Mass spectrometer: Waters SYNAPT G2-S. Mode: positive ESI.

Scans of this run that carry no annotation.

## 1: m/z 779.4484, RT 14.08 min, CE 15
86.088: 440 | 130.099: 326 | 215.757: 307 | 223.081: 351 | 361.917: 999 | 449.199: 287 | 470.180: 351 | 486.184: 964 | 530.365: 460 | 583.088: 321 | 604.020: 386 | 604.713: 425 | 651.033: 292 | 660.196: 292 | 682.656: 311 | 683.397: 386 | 729.673: 495 | 745.371: 292 | 754.391: 539 | 760.642: 495 | 771.707: 623 | 777.795: 326

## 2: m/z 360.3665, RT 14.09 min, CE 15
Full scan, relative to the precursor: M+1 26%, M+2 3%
91.046: 82 | 125.015: 16 | 140.070: 12 | 164.880: 17 | 178.203: 16 | 196.093: 15 | 209.187: 15 | 212.931: 12 | 217.115: 39 | 218.239: 15 | 253.178: 20 | 254.020: 15 | 254.243: 33 | 268.273: 13 | 268.297: 543 | 269.305: 130 | 280.134: 15 | 319.945: 15 | 340.334: 77 | 344.190: 21 | 346.081: 14 | 360.364: 999

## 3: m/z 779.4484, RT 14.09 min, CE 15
167.113: 364 | 195.108: 599 | 253.171: 517 | 316.185: 341 | 335.914: 470 | 515.608: 564 | 560.350: 423 | 562.776: 382 | 618.911: 517 | 630.341: 350 | 639.968: 670 | 661.428: 388 | 666.891: 382 | 676.363: 999 | 721.409: 540 | 748.916: 558 | 758.464: 635 | 761.617: 464 | 763.432: 364 | 765.278: 664 | 766.653: 905 | 777.393: 540

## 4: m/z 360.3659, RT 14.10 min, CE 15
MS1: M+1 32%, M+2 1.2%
65.031: 12 | 91.048: 87 | 92.049: 13 | 129.061: 13 | 135.085: 15 | 164.860: 25 | 171.095: 16 | 225.179: 20 | 231.989: 19 | 238.208: 15 | 238.894: 14 | 249.122: 44 | 268.297: 392 | 268.302: 188 | 269.303: 175 | 270.305: 45 | 276.225: 19 | 300.170: 26 | 320.684: 18 | 336.250: 76 | 350.245: 13 | 360.366: 999

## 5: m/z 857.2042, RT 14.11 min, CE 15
393.908: 339 | 418.275: 691 | 419.733: 999 | 431.771: 743 | 440.947: 451 | 448.442: 647 | 455.403: 519 | 474.775: 320 | 511.131: 444 | 521.990: 371 | 528.860: 308 | 603.367: 324 | 707.033: 300 | 817.645: 456 | 818.472: 344 | 829.368: 963 | 839.780: 592 | 840.975: 316 | 844.403: 592 | 848.388: 631 | 853.236: 348 | 855.574: 595

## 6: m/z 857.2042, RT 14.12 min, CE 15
282.125: 147 | 284.144: 145 | 321.030: 999 | 424.841: 242 | 501.756: 170 | 511.731: 490 | 550.871: 140 | 586.323: 182 | 597.360: 222 | 647.366: 180 | 656.367: 152 | 704.908: 152 | 709.808: 283 | 716.961: 177 | 725.943: 165 | 728.061: 207 | 762.955: 155 | 775.443: 579 | 788.437: 165 | 817.489: 315 | 817.732: 162 | 839.084: 187

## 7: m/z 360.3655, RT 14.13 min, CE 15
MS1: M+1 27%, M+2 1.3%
58.059: 14 | 77.029: 20 | 81.067: 18 | 90.889: 52 | 91.046: 58 | 91.050: 45 | 96.090: 25 | 117.062: 13 | 130.151: 15 | 136.104: 22 | 195.088: 20 | 205.093: 21 | 268.229: 21 | 268.296: 176 | 268.302: 71 | 269.303: 124 | 314.075: 13 | 320.007: 15 | 333.815: 16 | 346.772: 15 | 358.105: 15 | 360.366: 999

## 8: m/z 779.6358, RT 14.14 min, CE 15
120.078: 345 | 186.119: 351 | 261.123: 558 | 322.224: 500 | 340.294: 723 | 365.656: 584 | 502.824: 425 | 581.669: 999 | 644.249: 526 | 644.327: 372 | 676.398: 441 | 679.366: 351 | 683.646: 771 | 695.725: 351 | 700.354: 377 | 709.911: 553 | 710.930: 399 | 737.053: 611 | 739.427: 957 | 759.114: 595 | 761.273: 377 | 776.634: 563

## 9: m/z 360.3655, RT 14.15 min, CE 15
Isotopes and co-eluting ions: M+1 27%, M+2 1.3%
58.059: 18 | 91.048: 120 | 92.051: 17 | 119.079: 16 | 154.061: 10 | 171.075: 20 | 195.084: 16 | 200.909: 11 | 228.172: 13 | 232.158: 11 | 268.298: 319 | 268.848: 15 | 269.303: 127 | 302.890: 13 | 316.313: 13 | 328.231: 17 | 330.695: 23 | 332.342: 13 | 341.899: 17 | 348.920: 13 | 356.287: 11 | 360.366: 999

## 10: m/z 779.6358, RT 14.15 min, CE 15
104.047: 367 | 129.098: 828 | 142.119: 380 | 225.158: 517 | 317.144: 659 | 371.223: 476 | 389.445: 367 | 424.053: 510 | 638.656: 455 | 648.379: 421 | 654.430: 387 | 656.876: 374 | 678.731: 340 | 682.411: 557 | 682.654: 591 | 683.154: 401 | 683.948: 999 | 699.754: 584 | 711.411: 707 | 732.670: 347 | 736.391: 598 | 763.148: 571

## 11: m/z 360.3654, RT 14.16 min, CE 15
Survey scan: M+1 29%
84.073: 18 | 91.047: 163 | 92.051: 26 | 93.063: 15 | 112.868: 17 | 155.985: 19 | 200.900: 13 | 211.157: 29 | 230.118: 26 | 232.005: 30 | 254.135: 19 | 262.208: 14 | 265.156: 26 | 267.080: 16 | 268.298: 430 | 269.299: 29 | 269.306: 63 | 297.920: 14 | 304.117: 12 | 328.195: 15 | 341.930: 19 | 360.366: 999

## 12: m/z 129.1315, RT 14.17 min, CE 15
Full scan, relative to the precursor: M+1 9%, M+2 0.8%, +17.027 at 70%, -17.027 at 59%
84.075: 336 | 112.103: 999 | 112.107: 615

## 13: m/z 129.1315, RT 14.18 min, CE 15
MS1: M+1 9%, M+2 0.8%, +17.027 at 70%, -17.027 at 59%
72.667: 946 | 97.687: 946 | 112.103: 999

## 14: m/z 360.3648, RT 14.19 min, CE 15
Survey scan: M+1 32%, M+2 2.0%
69.941: 14 | 91.046: 89 | 93.064: 33 | 140.022: 41 | 148.111: 12 | 168.077: 14 | 199.101: 27 | 215.080: 12 | 228.097: 17 | 255.171: 13 | 268.299: 479 | 269.303: 76 | 270.306: 29 | 277.079: 135 | 277.153: 13 | 302.122: 17 | 304.136: 13 | 324.879: 30 | 330.156: 15 | 354.732: 55 | 358.335: 64 | 360.366: 999

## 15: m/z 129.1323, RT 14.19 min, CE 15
61.352: 999 | 71.319: 509 | 72.071: 830 | 112.107: 754 | 127.046: 283

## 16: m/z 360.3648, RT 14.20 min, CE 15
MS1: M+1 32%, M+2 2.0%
91.047: 198 | 92.053: 23 | 93.027: 22 | 112.100: 15 | 133.084: 18 | 134.090: 15 | 149.106: 12 | 197.151: 21 | 214.897: 21 | 229.197: 15 | 238.246: 43 | 240.118: 24 | 252.230: 15 | 268.298: 538 | 268.865: 68 | 269.299: 43 | 271.047: 29 | 324.878: 12 | 324.960: 13 | 360.366: 999

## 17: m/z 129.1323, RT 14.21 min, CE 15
66.238: 922 | 81.554: 999 | 112.102: 512

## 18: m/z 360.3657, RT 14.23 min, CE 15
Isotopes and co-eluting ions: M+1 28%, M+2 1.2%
58.058: 18 | 91.047: 180 | 112.105: 20 | 115.079: 28 | 155.156: 47 | 166.052: 24 | 171.063: 13 | 185.065: 20 | 186.101: 85 | 191.082: 17 | 201.902: 20 | 226.927: 17 | 235.792: 15 | 238.000: 24 | 268.299: 415 | 269.304: 54 | 272.129: 25 | 301.228: 25 | 338.815: 82 | 342.104: 19 | 347.768: 18 | 360.367: 999

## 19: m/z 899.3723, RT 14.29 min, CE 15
287.078: 602 | 354.844: 426 | 442.141: 455 | 501.584: 999 | 530.041: 764 | 537.944: 705 | 649.349: 485 | 664.222: 360 | 680.358: 419 | 785.309: 779 | 799.611: 404 | 800.128: 360 | 806.297: 426 | 819.427: 478 | 839.428: 375 | 843.143: 360 | 847.481: 411 | 848.333: 375 | 866.066: 823 | 872.051: 771 | 882.460: 411 | 886.264: 433

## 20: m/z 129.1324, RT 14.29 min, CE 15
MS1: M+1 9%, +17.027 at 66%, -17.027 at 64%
69.035: 999 | 84.074: 511 | 84.818: 604 | 112.107: 674

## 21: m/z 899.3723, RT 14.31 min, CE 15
120.075: 165 | 203.949: 325 | 255.105: 165 | 324.232: 213 | 370.819: 218 | 383.181: 276 | 423.226: 165 | 484.155: 999 | 614.026: 291 | 730.407: 238 | 747.450: 218 | 794.906: 170 | 801.837: 655 | 803.654: 175 | 809.984: 417 | 815.445: 238 | 819.784: 388 | 824.454: 228 | 824.538: 165 | 836.889: 228 | 857.795: 199 | 897.451: 441

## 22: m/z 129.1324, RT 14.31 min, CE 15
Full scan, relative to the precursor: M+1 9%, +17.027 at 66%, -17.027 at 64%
68.712: 205 | 84.072: 291 | 103.545: 999 | 112.105: 370

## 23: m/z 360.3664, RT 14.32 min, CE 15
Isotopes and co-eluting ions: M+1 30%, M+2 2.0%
87.109: 31 | 90.948: 40 | 91.046: 95 | 145.128: 19 | 167.926: 25 | 218.845: 20 | 242.770: 20 | 249.101: 18 | 268.298: 544 | 269.303: 130 | 270.301: 18 | 273.136: 19 | 275.156: 21 | 276.125: 29 | 289.141: 31 | 289.983: 18 | 290.099: 18 | 292.334: 22 | 299.059: 121 | 309.059: 39 | 327.163: 25 | 360.366: 999

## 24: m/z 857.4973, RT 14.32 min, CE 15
104.047: 157 | 139.040: 999 | 153.112: 201 | 156.098: 159 | 310.815: 342 | 645.079: 536 | 683.417: 160 | 700.090: 150 | 725.963: 306 | 756.240: 233 | 771.376: 231 | 788.605: 378 | 791.242: 568 | 808.378: 386 | 817.317: 240 | 817.592: 203 | 844.277: 173 | 851.705: 187 | 852.423: 246 | 853.668: 192 | 854.982: 328 | 855.937: 180

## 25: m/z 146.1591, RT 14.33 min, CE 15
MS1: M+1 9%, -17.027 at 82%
88.385: 999

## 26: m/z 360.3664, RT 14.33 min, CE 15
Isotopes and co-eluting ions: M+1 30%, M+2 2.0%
58.058: 49 | 91.047: 124 | 92.052: 41 | 185.230: 19 | 204.076: 18 | 226.189: 20 | 228.959: 23 | 252.226: 52 | 254.244: 28 | 268.257: 16 | 268.299: 595 | 269.105: 15 | 269.303: 117 | 270.136: 15 | 270.305: 55 | 298.105: 16 | 303.960: 23 | 332.301: 24 | 345.778: 34 | 346.259: 28 | 358.182: 13 | 360.366: 999

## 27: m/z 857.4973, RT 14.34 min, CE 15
86.091: 320 | 129.097: 544 | 233.799: 500 | 353.168: 340 | 380.827: 445 | 448.503: 375 | 558.079: 555 | 640.333: 430 | 644.878: 310 | 661.441: 509 | 679.064: 575 | 687.879: 495 | 700.752: 315 | 738.629: 380 | 794.930: 579 | 811.582: 694 | 817.218: 365 | 817.977: 564 | 835.882: 485 | 842.064: 315 | 851.912: 754 | 857.498: 999

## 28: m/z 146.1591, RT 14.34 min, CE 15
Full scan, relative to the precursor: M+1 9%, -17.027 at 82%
112.104: 999

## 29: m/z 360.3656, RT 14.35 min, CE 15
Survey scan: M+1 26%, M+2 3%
65.032: 31 | 91.044: 27 | 91.048: 199 | 112.107: 27 | 124.075: 19 | 168.909: 555 | 168.963: 21 | 170.930: 16 | 196.122: 16 | 218.082: 22 | 225.122: 24 | 253.096: 36 | 268.290: 49 | 268.301: 349 | 269.290: 26 | 269.303: 98 | 285.154: 19 | 304.257: 18 | 313.928: 19 | 317.298: 16 | 317.907: 37 | 360.367: 999

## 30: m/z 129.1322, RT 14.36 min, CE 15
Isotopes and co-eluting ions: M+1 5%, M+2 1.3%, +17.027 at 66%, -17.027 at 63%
112.106: 999 | 129.133: 125

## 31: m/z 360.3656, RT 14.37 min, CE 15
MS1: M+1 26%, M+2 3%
91.047: 118 | 121.059: 18 | 121.975: 18 | 131.078: 21 | 135.955: 33 | 225.185: 28 | 231.087: 18 | 247.163: 15 | 268.221: 26 | 268.298: 732 | 269.301: 102 | 270.089: 16 | 270.301: 37 | 270.804: 18 | 271.236: 20 | 280.149: 29 | 281.886: 32 | 320.277: 16 | 360.367: 999

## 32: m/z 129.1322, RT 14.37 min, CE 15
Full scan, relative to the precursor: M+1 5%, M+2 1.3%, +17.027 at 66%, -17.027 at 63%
112.103: 999

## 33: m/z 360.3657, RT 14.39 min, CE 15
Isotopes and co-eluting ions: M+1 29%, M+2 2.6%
69.063: 22 | 91.048: 136 | 147.110: 18 | 159.072: 22 | 181.178: 31 | 195.085: 28 | 197.134: 28 | 216.127: 20 | 222.141: 16 | 226.929: 30 | 240.261: 29 | 268.299: 616 | 269.301: 78 | 270.305: 20 | 291.952: 17 | 301.218: 37 | 321.181: 16 | 340.097: 22 | 343.026: 16 | 343.807: 22 | 352.847: 19 | 360.366: 999

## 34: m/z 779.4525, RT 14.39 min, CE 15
103.051: 502 | 104.044: 593 | 129.095: 521 | 185.123: 400 | 414.948: 472 | 531.760: 781 | 564.027: 702 | 594.025: 557 | 628.293: 460 | 635.723: 854 | 683.406: 381 | 700.092: 857 | 710.421: 966 | 710.432: 416 | 721.896: 375 | 723.435: 690 | 726.461: 351 | 726.646: 860 | 726.743: 865 | 734.830: 593 | 739.083: 999 | 771.139: 920

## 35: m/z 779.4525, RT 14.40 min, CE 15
70.058: 550 | 115.081: 527 | 444.890: 456 | 528.225: 559 | 557.317: 590 | 567.385: 448 | 586.000: 472 | 591.488: 716 | 591.778: 464 | 601.699: 574 | 608.292: 464 | 614.375: 511 | 620.813: 464 | 630.663: 488 | 644.922: 519 | 672.961: 503 | 673.363: 574 | 679.076: 904 | 686.884: 456 | 692.908: 574 | 724.387: 826 | 739.401: 999

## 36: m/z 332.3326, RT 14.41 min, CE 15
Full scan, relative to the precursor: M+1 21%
70.901: 86 | 83.891: 40 | 91.047: 172 | 91.965: 16 | 92.050: 25 | 92.925: 64 | 95.983: 25 | 102.032: 67 | 117.958: 15 | 120.963: 27 | 121.079: 16 | 121.969: 21 | 172.054: 93 | 235.138: 24 | 240.266: 570 | 240.811: 20 | 241.270: 121 | 251.987: 20 | 262.053: 36 | 265.066: 27 | 279.001: 16 | 332.334: 999

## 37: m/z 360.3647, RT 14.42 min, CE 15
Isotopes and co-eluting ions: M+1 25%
65.031: 13 | 91.047: 288 | 92.049: 13 | 93.065: 55 | 113.063: 35 | 158.091: 24 | 189.073: 15 | 201.142: 16 | 210.189: 22 | 255.917: 16 | 257.088: 14 | 261.067: 12 | 268.300: 514 | 269.303: 141 | 270.297: 18 | 275.200: 12 | 301.063: 22 | 303.252: 16 | 323.166: 26 | 345.146: 26 | 357.907: 15 | 360.367: 999

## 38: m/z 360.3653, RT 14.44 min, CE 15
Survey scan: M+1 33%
91.047: 222 | 103.048: 17 | 145.075: 24 | 150.083: 16 | 168.075: 18 | 195.171: 32 | 204.108: 21 | 215.766: 15 | 221.917: 35 | 236.911: 16 | 261.303: 20 | 263.173: 17 | 263.850: 26 | 268.299: 475 | 269.296: 47 | 269.302: 85 | 270.302: 42 | 283.109: 36 | 305.917: 18 | 306.882: 18 | 328.237: 24 | 360.366: 999

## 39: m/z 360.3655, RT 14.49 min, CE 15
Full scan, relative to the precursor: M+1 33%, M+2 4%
91.046: 78 | 92.051: 35 | 107.078: 26 | 117.062: 16 | 141.059: 19 | 185.114: 17 | 200.913: 17 | 232.038: 21 | 254.247: 18 | 268.228: 28 | 268.293: 97 | 268.300: 180 | 269.298: 111 | 269.880: 16 | 270.301: 17 | 270.714: 17 | 277.102: 22 | 298.225: 20 | 303.225: 17 | 311.078: 22 | 316.187: 14 | 360.366: 999

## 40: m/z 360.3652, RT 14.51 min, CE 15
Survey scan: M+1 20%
91.043: 24 | 91.048: 164 | 95.079: 21 | 152.062: 15 | 173.087: 31 | 175.118: 17 | 186.100: 22 | 189.009: 22 | 226.212: 31 | 268.299: 329 | 269.302: 55 | 270.243: 9 | 270.312: 9 | 280.874: 23 | 341.295: 13 | 346.133: 10 | 357.816: 19 | 360.366: 999

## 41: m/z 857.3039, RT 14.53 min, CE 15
56.042: 115 | 235.282: 133 | 427.119: 385 | 502.733: 130 | 586.689: 120 | 648.973: 141 | 700.362: 153 | 726.455: 212 | 742.304: 113 | 748.805: 161 | 758.307: 303 | 761.014: 118 | 784.287: 155 | 801.432: 196 | 814.897: 124 | 816.521: 112 | 816.987: 187 | 817.418: 112 | 845.873: 224 | 851.138: 164 | 853.023: 254 | 857.304: 999

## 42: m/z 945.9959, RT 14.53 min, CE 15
139.091: 366 | 319.176: 256 | 573.874: 469 | 630.449: 231 | 669.567: 412 | 706.584: 747 | 729.073: 999 | 784.852: 380 | 830.703: 533 | 831.081: 302 | 833.920: 238 | 837.165: 505 | 853.581: 583 | 872.194: 412 | 874.002: 260 | 876.604: 327 | 879.795: 309 | 880.852: 420 | 927.560: 430 | 928.497: 295 | 931.727: 213 | 937.677: 334

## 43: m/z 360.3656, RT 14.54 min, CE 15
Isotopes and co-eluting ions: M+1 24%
91.049: 209 | 92.051: 31 | 105.064: 25 | 136.079: 25 | 195.097: 49 | 212.928: 17 | 220.132: 16 | 242.241: 18 | 244.097: 14 | 254.236: 16 | 255.161: 18 | 268.299: 470 | 268.707: 14 | 269.296: 29 | 269.302: 54 | 285.961: 20 | 288.151: 20 | 310.666: 17 | 317.061: 16 | 320.152: 16 | 324.264: 19 | 360.366: 999

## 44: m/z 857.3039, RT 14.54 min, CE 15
120.073: 321 | 167.115: 276 | 346.036: 321 | 470.234: 304 | 502.313: 420 | 583.168: 691 | 602.363: 280 | 657.419: 366 | 724.235: 847 | 753.339: 284 | 755.895: 354 | 805.484: 308 | 817.223: 411 | 817.341: 452 | 817.582: 526 | 820.766: 617 | 840.033: 280 | 846.244: 436 | 847.160: 341 | 847.576: 999 | 848.998: 954 | 855.503: 728

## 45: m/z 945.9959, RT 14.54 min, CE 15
226.118: 358 | 300.159: 256 | 417.261: 337 | 486.913: 315 | 506.837: 246 | 551.732: 502 | 605.310: 513 | 656.059: 299 | 703.846: 513 | 729.532: 320 | 736.939: 267 | 755.349: 753 | 762.943: 283 | 764.695: 689 | 823.197: 262 | 834.285: 310 | 863.055: 283 | 886.153: 337 | 892.829: 572 | 897.773: 999 | 939.837: 673 | 941.728: 711

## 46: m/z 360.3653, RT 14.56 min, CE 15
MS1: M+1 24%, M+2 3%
58.059: 32 | 91.047: 129 | 110.999: 48 | 156.989: 44 | 162.820: 25 | 166.047: 14 | 200.950: 17 | 221.116: 16 | 268.299: 379 | 269.302: 41 | 273.305: 50 | 286.315: 30 | 301.073: 42 | 307.238: 14 | 308.234: 40 | 327.388: 24 | 328.327: 12 | 332.130: 27 | 343.922: 12 | 351.799: 20 | 353.115: 12 | 360.367: 999

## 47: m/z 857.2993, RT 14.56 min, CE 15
129.095: 345 | 152.930: 867 | 317.860: 813 | 481.415: 828 | 567.145: 558 | 718.966: 786 | 729.407: 875 | 749.990: 495 | 780.850: 387 | 795.196: 999 | 796.434: 786 | 799.132: 449 | 817.328: 348 | 817.492: 565 | 819.983: 747 | 824.277: 399 | 831.227: 403 | 852.106: 383 | 852.781: 333 | 852.896: 476 | 853.357: 736 | 857.299: 480

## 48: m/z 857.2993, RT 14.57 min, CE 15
377.247: 331 | 496.047: 375 | 503.999: 312 | 526.268: 302 | 625.301: 375 | 661.438: 609 | 678.721: 366 | 679.229: 531 | 682.644: 897 | 682.905: 468 | 721.543: 448 | 725.952: 524 | 791.830: 366 | 807.135: 526 | 813.338: 570 | 832.645: 517 | 838.745: 331 | 844.913: 502 | 845.437: 366 | 854.044: 639 | 854.205: 409 | 854.410: 999

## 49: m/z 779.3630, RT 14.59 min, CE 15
104.046: 180 | 246.143: 177 | 320.973: 526 | 336.118: 192 | 355.978: 999 | 428.797: 221 | 458.248: 177 | 654.960: 250 | 656.371: 244 | 686.679: 285 | 733.418: 189 | 737.091: 235 | 737.768: 351 | 740.078: 218 | 741.100: 389 | 743.434: 366 | 748.355: 244 | 761.207: 203 | 762.285: 174 | 767.090: 305 | 768.510: 485 | 775.192: 311

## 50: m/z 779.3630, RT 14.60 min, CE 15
70.058: 219 | 129.096: 181 | 232.035: 179 | 260.101: 185 | 415.240: 383 | 469.998: 340 | 499.423: 622 | 535.226: 204 | 536.557: 443 | 546.523: 285 | 635.502: 435 | 653.687: 999 | 671.040: 262 | 677.157: 564 | 677.394: 193 | 682.906: 187 | 723.590: 219 | 725.956: 320 | 738.754: 193 | 753.362: 236 | 761.766: 340 | 776.008: 173

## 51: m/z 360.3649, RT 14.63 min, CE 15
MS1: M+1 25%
91.046: 191 | 92.050: 37 | 125.053: 13 | 134.054: 16 | 135.109: 15 | 160.104: 20 | 213.865: 12 | 228.920: 18 | 229.180: 16 | 235.145: 19 | 242.031: 20 | 259.943: 30 | 268.165: 18 | 268.224: 15 | 268.297: 389 | 269.302: 168 | 269.730: 21 | 280.881: 37 | 298.101: 21 | 304.835: 44 | 310.900: 12 | 360.367: 999

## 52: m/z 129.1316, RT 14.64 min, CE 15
72.071: 999

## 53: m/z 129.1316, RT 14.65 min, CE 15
112.105: 881 | 129.135: 999

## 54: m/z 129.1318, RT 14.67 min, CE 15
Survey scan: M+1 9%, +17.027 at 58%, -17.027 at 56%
88.302: 999

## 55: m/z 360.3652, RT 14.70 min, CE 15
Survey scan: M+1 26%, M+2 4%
58.056: 16 | 91.047: 214 | 92.051: 63 | 129.131: 12 | 148.886: 19 | 225.926: 36 | 256.258: 21 | 265.991: 15 | 268.297: 401 | 268.930: 27 | 269.301: 164 | 270.306: 36 | 283.782: 26 | 343.992: 22 | 346.234: 24 | 360.367: 999

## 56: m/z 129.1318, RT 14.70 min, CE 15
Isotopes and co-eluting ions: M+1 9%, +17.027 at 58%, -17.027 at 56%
66.100: 190 | 84.076: 344 | 112.107: 999

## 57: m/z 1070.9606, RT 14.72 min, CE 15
279.162: 181 | 291.177: 999 | 502.826: 188 | 716.768: 205 | 723.793: 499 | 735.019: 182 | 813.390: 766 | 816.286: 141 | 862.913: 348 | 867.629: 224 | 933.518: 192 | 948.659: 196 | 962.313: 233 | 1000.927: 175 | 1001.594: 231 | 1021.293: 147 | 1054.441: 158 | 1054.575: 201 | 1064.607: 252 | 1064.986: 203 | 1066.674: 211 | 1068.005: 158

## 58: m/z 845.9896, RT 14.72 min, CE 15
210.262: 999 | 312.803: 917 | 401.034: 860 | 487.976: 351 | 671.753: 380 | 693.291: 500 | 711.411: 303 | 727.424: 303 | 731.956: 331 | 743.041: 562 | 747.769: 331 | 771.547: 360 | 790.792: 327 | 793.293: 312 | 802.709: 663 | 806.545: 331 | 807.692: 591 | 813.207: 370 | 827.473: 327 | 835.696: 547 | 838.994: 802 | 845.986: 293

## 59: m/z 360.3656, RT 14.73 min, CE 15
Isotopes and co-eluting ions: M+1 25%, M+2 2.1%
65.031: 35 | 91.047: 169 | 91.121: 13 | 154.081: 74 | 177.119: 33 | 200.136: 13 | 208.142: 34 | 221.161: 22 | 252.129: 11 | 253.103: 9 | 255.251: 12 | 256.254: 13 | 260.280: 12 | 260.957: 18 | 268.296: 280 | 268.303: 78 | 269.302: 84 | 270.309: 14 | 271.243: 24 | 300.338: 13 | 326.987: 21 | 360.366: 999

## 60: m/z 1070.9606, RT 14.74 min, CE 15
183.141: 243 | 481.956: 324 | 533.033: 999 | 631.353: 256 | 632.018: 324 | 663.435: 276 | 686.363: 373 | 763.969: 243 | 815.442: 363 | 844.623: 551 | 902.516: 305 | 909.885: 285 | 938.681: 405 | 944.785: 405 | 953.569: 250 | 955.558: 603 | 985.178: 623 | 993.962: 321 | 1001.847: 451 | 1055.540: 418 | 1066.770: 230 | 1066.962: 496

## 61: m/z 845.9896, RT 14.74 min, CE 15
115.079: 305 | 129.057: 258 | 149.090: 336 | 376.197: 287 | 420.203: 317 | 489.989: 453 | 524.416: 390 | 551.973: 283 | 557.240: 287 | 560.620: 556 | 562.742: 633 | 584.309: 287 | 617.754: 419 | 654.394: 307 | 669.920: 317 | 685.412: 258 | 774.442: 775 | 777.998: 278 | 812.011: 375 | 823.085: 297 | 835.295: 760 | 845.986: 999

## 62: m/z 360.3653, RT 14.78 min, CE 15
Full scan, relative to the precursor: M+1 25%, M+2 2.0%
69.919: 21 | 91.046: 111 | 91.049: 26 | 95.079: 26 | 117.067: 45 | 133.065: 16 | 140.113: 27 | 152.079: 20 | 178.072: 17 | 194.104: 14 | 200.783: 14 | 215.137: 21 | 247.263: 12 | 267.286: 21 | 268.299: 421 | 269.302: 132 | 270.301: 13 | 271.168: 17 | 332.242: 18 | 337.201: 15 | 344.314: 44 | 360.366: 999

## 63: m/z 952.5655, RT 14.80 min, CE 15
131.078: 147 | 183.149: 575 | 425.703: 999 | 625.905: 131 | 709.406: 227 | 844.302: 222 | 849.489: 206 | 852.015: 176 | 862.562: 172 | 892.149: 161 | 904.506: 158 | 905.185: 281 | 913.852: 147 | 915.279: 338 | 933.987: 215 | 934.915: 165 | 935.506: 235 | 938.541: 195 | 946.526: 363 | 949.651: 299 | 950.555: 371 | 952.552: 718
